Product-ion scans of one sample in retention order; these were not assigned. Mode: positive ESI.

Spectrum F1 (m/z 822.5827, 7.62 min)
184.0732 : 122
763.6036 : 161
764.6060 : 1000
784.5846 : 54
822.5840 : 79

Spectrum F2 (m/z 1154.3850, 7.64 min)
100.1172 : 32
184.0725 : 52
725.4995 : 92
762.6013 : 672
762.6292 : 67
763.6174 : 60
784.5880 : 747
785.5901 : 89
1154.3845 : 1000

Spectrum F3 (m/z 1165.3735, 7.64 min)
601.5190 : 60
725.5058 : 101
784.5818 : 1000
785.5848 : 98
1165.3750 : 470

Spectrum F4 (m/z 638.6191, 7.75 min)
59.0628 : 28
283.2597 : 48
283.2745 : 9
311.2901 : 105
311.3141 : 9
537.4082 : 18
539.5421 : 25
565.5714 : 107
603.5200 : 67
603.5475 : 13
621.5195 : 13
621.5547 : 26
638.6138 : 1000

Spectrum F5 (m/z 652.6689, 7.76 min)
88.1142 : 167
310.3063 : 12
565.5687 : 99
652.6716 : 1000

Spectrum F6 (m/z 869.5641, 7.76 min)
579.5377 : 26
601.5153 : 37
725.5060 : 103
784.5817 : 629
869.5584 : 1000

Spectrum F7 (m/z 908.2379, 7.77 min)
223.0625 : 22
266.9988 : 25
281.0518 : 62
297.0806 : 21
341.0178 : 70
355.0695 : 214
371.1018 : 219
429.0903 : 99
445.1192 : 139
503.1095 : 17
519.1396 : 25
521.1218 : 11
908.2402 : 1000

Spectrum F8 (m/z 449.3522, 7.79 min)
59.0633 : 1000

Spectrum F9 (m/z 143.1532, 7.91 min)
59.0633 : 135
60.0521 : 9
83.0003 : 23
83.0463 : 10
84.0839 : 63
101.1095 : 143
102.0899 : 7
102.0959 : 24
125.0615 : 11
125.1050 : 9
143.1551 : 1000

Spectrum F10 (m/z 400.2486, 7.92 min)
74.0978 : 126
74.1083 : 58
88.1142 : 1000
300.1717 : 41

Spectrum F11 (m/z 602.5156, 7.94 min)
88.1145 : 1000
133.0882 : 59
135.0933 : 57
415.2601 : 101
416.2618 : 108
417.2607 : 72
525.2239 : 65
542.2216 : 82
555.2565 : 50

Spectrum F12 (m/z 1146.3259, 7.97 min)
221.0850 : 12
266.9991 : 19
281.0520 : 51
297.0835 : 10
341.0184 : 55
355.0714 : 186
371.1028 : 168
415.0355 : 10
429.0902 : 161
445.1213 : 127
503.1074 : 59
519.1403 : 26
577.1276 : 14
651.1469 : 8
1095.2704 : 11
1111.2917 : 147
1146.3285 : 1000

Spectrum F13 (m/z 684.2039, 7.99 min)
147.0656 : 17
207.0320 : 29
221.0842 : 56
266.9992 : 28
281.0522 : 37
295.1035 : 14
341.0179 : 218
355.0707 : 127
400.9836 : 25
429.0885 : 305
684.2025 : 1000

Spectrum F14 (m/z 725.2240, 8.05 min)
59.0614 : 104
335.1131 : 25
335.1379 : 40
652.7379 : 56
725.2241 : 1000

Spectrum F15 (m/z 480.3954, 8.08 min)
88.1144 : 921
89.1166 : 374
90.1206 : 148
172.0961 : 61
281.0521 : 45
316.9127 : 63
371.0961 : 86
372.9405 : 52
372.9673 : 279
403.0255 : 71
463.1644 : 153
463.3779 : 57
463.4120 : 77
480.4014 : 1000

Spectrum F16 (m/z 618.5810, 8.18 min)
88.0770 : 55
88.1128 : 647
618.5849 : 1000

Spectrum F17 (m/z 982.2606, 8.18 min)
223.0631 : 11
266.9986 : 20
281.0506 : 49
297.0796 : 20
341.0175 : 64
355.0694 : 181
371.1015 : 205
429.0892 : 95
445.1195 : 138
503.1058 : 17
519.1364 : 28
982.2557 : 1000

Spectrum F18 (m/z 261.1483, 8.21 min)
54.9920 : 77
98.9770 : 1000
99.9800 : 153
140.0067 : 154
141.0047 : 228
141.0392 : 100
158.9942 : 287
159.0263 : 66
159.0352 : 316
160.0036 : 218
160.0376 : 99
200.0604 : 64
200.9299 : 55
201.0569 : 291
201.1050 : 92
219.0929 : 58
220.0958 : 77
243.1581 : 61

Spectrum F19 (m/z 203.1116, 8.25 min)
82.9977 : 1000
101.0066 : 440
101.9527 : 96
102.0916 : 161
142.9841 : 76
143.0160 : 343
143.0560 : 590
161.1002 : 81
161.9630 : 81
203.1125 : 238

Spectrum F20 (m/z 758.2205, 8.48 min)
147.0658 : 19
207.0331 : 18
221.0844 : 37
266.9992 : 9
281.0513 : 190
295.1050 : 11
326.9656 : 16
341.0182 : 89
355.0703 : 61
415.0364 : 62
429.0902 : 99
503.1070 : 151
758.2220 : 1000

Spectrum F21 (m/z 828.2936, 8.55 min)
88.1139 : 434
696.9945 : 18
733.4625 : 38
768.5172 : 58
828.3011 : 1000

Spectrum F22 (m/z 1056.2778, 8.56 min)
266.9996 : 15
281.0519 : 34
297.0836 : 10
341.0183 : 43
355.0706 : 139
371.1021 : 173
415.0380 : 8
429.0898 : 80
445.1204 : 114
503.1069 : 19
519.1391 : 23
1056.2778 : 1000

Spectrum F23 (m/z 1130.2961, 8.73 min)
221.0838 : 10
223.0625 : 9
266.9910 : 9
267.0029 : 10
281.0488 : 42
297.0824 : 13
326.9582 : 7
341.0171 : 42
355.0698 : 109
371.1008 : 138
429.0879 : 83
445.1215 : 97
503.1038 : 33
503.1237 : 21
505.1057 : 12
519.1487 : 19
593.1386 : 7
669.1542 : 6
1056.6786 : 7
1067.5181 : 10
1070.4371 : 15
1070.6584 : 8
1130.2971 : 1000

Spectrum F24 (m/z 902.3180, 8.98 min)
88.1135 : 299
603.5329 : 93
902.3204 : 1000

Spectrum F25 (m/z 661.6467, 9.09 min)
346.3378 : 73
360.3510 : 87
626.6141 : 1000
661.6476 : 118

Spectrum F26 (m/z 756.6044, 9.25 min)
337.2409 : 233
397.2950 : 27
696.5873 : 384
756.6088 : 1000

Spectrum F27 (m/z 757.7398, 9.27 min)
100.1131 : 283
337.2432 : 170
338.2465 : 129
696.5853 : 40
697.5928 : 466
757.7468 : 1000

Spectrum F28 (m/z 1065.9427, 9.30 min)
149.0234 : 104
360.3544 : 59
391.2870 : 1000
640.6282 : 722
658.6454 : 73
675.6680 : 304
987.7808 : 78
1065.9497 : 297

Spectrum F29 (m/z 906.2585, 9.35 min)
147.0642 : 8
207.0325 : 11
221.0844 : 43
266.9964 : 11
281.0516 : 37
295.1053 : 15
341.0181 : 45
355.0709 : 125
415.0385 : 14
429.0898 : 188
489.0560 : 10
503.1057 : 19
889.2341 : 15
906.2603 : 1000

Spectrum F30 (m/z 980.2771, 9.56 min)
147.0658 : 8
207.0317 : 11
221.0845 : 36
266.9997 : 6
281.0515 : 85
295.1029 : 15
341.0180 : 43
355.0704 : 85
369.1234 : 10
415.0373 : 21
429.0896 : 130
503.1082 : 105
963.2508 : 19
963.7296 : 25
980.2792 : 1000

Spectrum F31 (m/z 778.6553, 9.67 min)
221.0486 : 189
237.0441 : 45
461.2946 : 70
473.3313 : 295
725.6163 : 104
743.6237 : 1000
761.6367 : 120
778.6612 : 743

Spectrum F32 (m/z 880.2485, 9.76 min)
207.0313 : 46
223.0632 : 92
267.0002 : 93
268.9962 : 30
281.0514 : 192
282.0514 : 75
283.0487 : 61
297.0827 : 78
341.0171 : 146
342.0186 : 74
343.0168 : 65
355.0700 : 439
356.0707 : 216
357.0677 : 179
358.0692 : 42
371.1015 : 351
372.1024 : 182
373.1002 : 155
374.1009 : 36
429.0880 : 171
430.0896 : 97
431.0862 : 96
432.0861 : 31
445.1206 : 150
446.1216 : 95
447.1171 : 78
503.1056 : 40
880.2523 : 1000

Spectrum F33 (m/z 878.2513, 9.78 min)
207.0315 : 61
223.0633 : 99
266.9983 : 115
281.0512 : 302
297.0822 : 108
341.0196 : 209
355.0707 : 662
356.0722 : 30
371.1022 : 633
429.0893 : 325
445.1197 : 292
503.1101 : 85
519.1359 : 37
878.2535 : 1000

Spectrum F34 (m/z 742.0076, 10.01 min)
576.8419 : 11
577.8514 : 249
659.9340 : 100
742.0068 : 1000

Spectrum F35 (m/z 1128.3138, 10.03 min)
207.0329 : 9
221.0845 : 34
266.9994 : 5
281.0514 : 45
295.1029 : 17
341.0190 : 24
355.0707 : 113
369.1237 : 11
415.0379 : 11
429.0898 : 124
503.1092 : 42
577.1265 : 13
651.1456 : 8
1111.2900 : 35
1128.3165 : 1000

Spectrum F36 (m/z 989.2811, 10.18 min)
207.0315 : 27
221.0840 : 24
223.0628 : 40
266.9971 : 74
281.0510 : 184
297.0816 : 59
341.0163 : 166
355.0696 : 545
371.1011 : 507
372.0999 : 25
415.0405 : 24
429.0890 : 285
445.1186 : 287
503.1061 : 88
519.1397 : 39
888.2211 : 48
989.2813 : 1000

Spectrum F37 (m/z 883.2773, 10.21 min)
577.8113 : 28
578.8157 : 197
579.8239 : 219
580.8280 : 108
581.7817 : 11
581.8403 : 62
609.8687 : 11
610.8754 : 117
611.8824 : 82
612.8812 : 59
613.8903 : 30
883.2786 : 1000

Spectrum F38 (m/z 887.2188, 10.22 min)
580.8344 : 67
581.8367 : 520
582.8395 : 1000
613.8920 : 230
614.9001 : 536
615.8983 : 53
887.2310 : 986

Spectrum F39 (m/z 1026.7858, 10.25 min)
207.0329 : 18
221.0845 : 19
223.0629 : 32
266.9993 : 61
281.0515 : 127
282.0510 : 22
297.0835 : 40
341.0185 : 123
342.0204 : 27
355.0704 : 411
356.0706 : 94
371.1009 : 398
372.1031 : 88
415.0397 : 17
429.0900 : 212
430.0925 : 54
445.1218 : 194
446.1213 : 55
503.1084 : 56
504.1117 : 21
519.1385 : 39
1026.7916 : 1000

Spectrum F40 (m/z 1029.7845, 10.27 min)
223.0619 : 30
266.9998 : 27
281.0518 : 54
282.0519 : 28
283.0481 : 24
297.0833 : 22
341.0201 : 48
342.0222 : 26
343.0182 : 31
355.0710 : 141
356.0714 : 83
357.0667 : 113
358.0695 : 33
371.1024 : 141
372.1026 : 94
373.0997 : 92
374.0995 : 46
375.0942 : 25
429.0901 : 65
430.0909 : 49
431.0879 : 63
432.0882 : 22
445.1221 : 63
446.1210 : 58
447.1221 : 62
448.1213 : 27
503.1129 : 25
1029.7911 : 1000

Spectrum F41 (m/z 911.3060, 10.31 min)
605.8379 : 22
606.8458 : 182
607.8522 : 184
608.8569 : 124
609.8635 : 64
610.8746 : 116
611.8802 : 102
612.8865 : 57
613.8923 : 21
911.3065 : 1000

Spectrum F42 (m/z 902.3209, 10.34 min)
596.8588 : 39
597.8640 : 488
598.8708 : 36
612.8866 : 23
613.8930 : 251
614.8955 : 27
902.3251 : 1000

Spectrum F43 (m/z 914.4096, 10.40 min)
608.8602 : 110
609.8663 : 914
610.8729 : 1000
611.8788 : 800
612.8855 : 518
613.8918 : 226

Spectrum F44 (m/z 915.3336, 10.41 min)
609.8683 : 102
610.8727 : 663
611.8792 : 693
612.8853 : 509
613.8923 : 237
614.8961 : 38
915.3319 : 1000

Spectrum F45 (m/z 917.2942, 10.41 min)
611.8799 : 188
612.8841 : 1000
613.8912 : 741
614.8960 : 125

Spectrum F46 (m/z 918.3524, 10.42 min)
612.8848 : 302
613.8900 : 1000
614.8977 : 297
918.3483 : 961

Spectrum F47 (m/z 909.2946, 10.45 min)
579.5403 : 15
580.5266 : 10
603.8207 : 13
604.8334 : 109
605.8424 : 127
606.8482 : 157
607.8588 : 146
608.8575 : 98
609.8670 : 97
610.8740 : 51
611.8810 : 65
612.8691 : 20
612.9005 : 15
909.2967 : 1000

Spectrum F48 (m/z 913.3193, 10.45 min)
607.8589 : 26
608.8608 : 209
609.8675 : 269
610.8734 : 232
611.8797 : 160
612.8862 : 100
613.8943 : 41
913.3218 : 1000

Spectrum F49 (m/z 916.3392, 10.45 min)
610.8727 : 54
611.8788 : 544
612.8857 : 479
613.8900 : 199
614.8936 : 26
916.3390 : 1000

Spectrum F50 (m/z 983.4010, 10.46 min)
88.0769 : 6
88.1130 : 110
281.0510 : 8
297.0880 : 6
491.0580 : 10
917.2513 : 11
923.2712 : 14
923.3173 : 127
924.3139 : 61
925.3003 : 65
925.3281 : 7
983.3995 : 1000

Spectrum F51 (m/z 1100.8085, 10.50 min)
221.0816 : 21
223.0734 : 11
267.0029 : 21
281.0493 : 54
282.0540 : 13
341.0223 : 60
355.0689 : 169
356.0679 : 42
371.1034 : 139
372.1046 : 44
429.0871 : 108
430.0882 : 32
445.1164 : 106
446.1208 : 23
503.0991 : 34
519.1317 : 15
519.1450 : 11
921.2849 : 17
923.2910 : 15
957.6592 : 15
987.7574 : 13
1040.6035 : 15
1047.7148 : 111
1064.7512 : 22
1065.7515 : 68
1082.8118 : 18
1083.7213 : 18
1100.8152 : 1000

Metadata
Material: lipid standards
Run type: standard
Method: positive mode
Project: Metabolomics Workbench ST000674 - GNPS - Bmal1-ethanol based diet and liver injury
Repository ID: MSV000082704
